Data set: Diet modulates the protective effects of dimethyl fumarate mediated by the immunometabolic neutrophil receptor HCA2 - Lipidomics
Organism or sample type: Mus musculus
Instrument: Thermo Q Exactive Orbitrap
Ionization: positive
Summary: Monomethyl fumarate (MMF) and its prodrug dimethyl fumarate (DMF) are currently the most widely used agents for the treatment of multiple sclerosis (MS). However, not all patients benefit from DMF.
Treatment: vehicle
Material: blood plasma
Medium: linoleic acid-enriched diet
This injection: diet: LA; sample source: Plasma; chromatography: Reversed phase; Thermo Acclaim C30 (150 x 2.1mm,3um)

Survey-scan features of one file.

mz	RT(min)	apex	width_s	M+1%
487.278	4.68	1.7e6	14	29
544.336	4.68	1.3e6	11	27
437.358	4.68	1.3e6	8	-
518.320	4.68	1.0e6	14	-
459.340	4.68	8.4e5	9	-
950.634	4.68	7.5e5	11	74
698.474	4.68	7.3e5	9	51
705.517	4.68	5.0e5	8	-
666.468	4.68	4.0e5	15	-
694.439	4.68	3.6e5	5	-
561.370	4.68	3.6e5	9	-
455.333	4.68	3.5e5	9	-
758.567	4.68	3.5e5	31	-
955.587	4.68	3.3e5	9	-
956.591	4.68	3.2e5	9	-
656.469	4.71	1.9e6	8	26
1205.696	4.71	7.8e5	10	58
542.320	4.71	5.7e5	14	-
389.971	4.71	3.5e5	44	-
1227.678	4.75	6.1e5	8	-
790.557	4.75	5.2e5	14	-
453.317	4.75	4.2e5	9	-
641.461	4.79	1.8e7	11	38
578.416	4.79	7.7e6	11	33
600.398	4.79	6.1e6	9	32
515.309	4.79	4.8e6	11	33
590.357	4.79	1.3e6	11	36
582.387	4.79	1.2e6	11	49
642.370	4.79	9.7e5	11	37
810.528	4.79	5.8e5	63	-
541.325	4.79	5.3e5	10	-
849.544	4.79	4.9e5	45	-
929.590	4.79	4.0e5	22	-
985.630	4.79	3.6e5	51	-
918.575	4.79	3.3e5	10	-
725.516	4.79	3.3e5	20	-
964.610	4.79	3.1e5	14	-
619.479	4.81	1.2e7	8	37
585.351	4.81	3.7e6	8	-
660.398	4.81	2.7e6	8	-
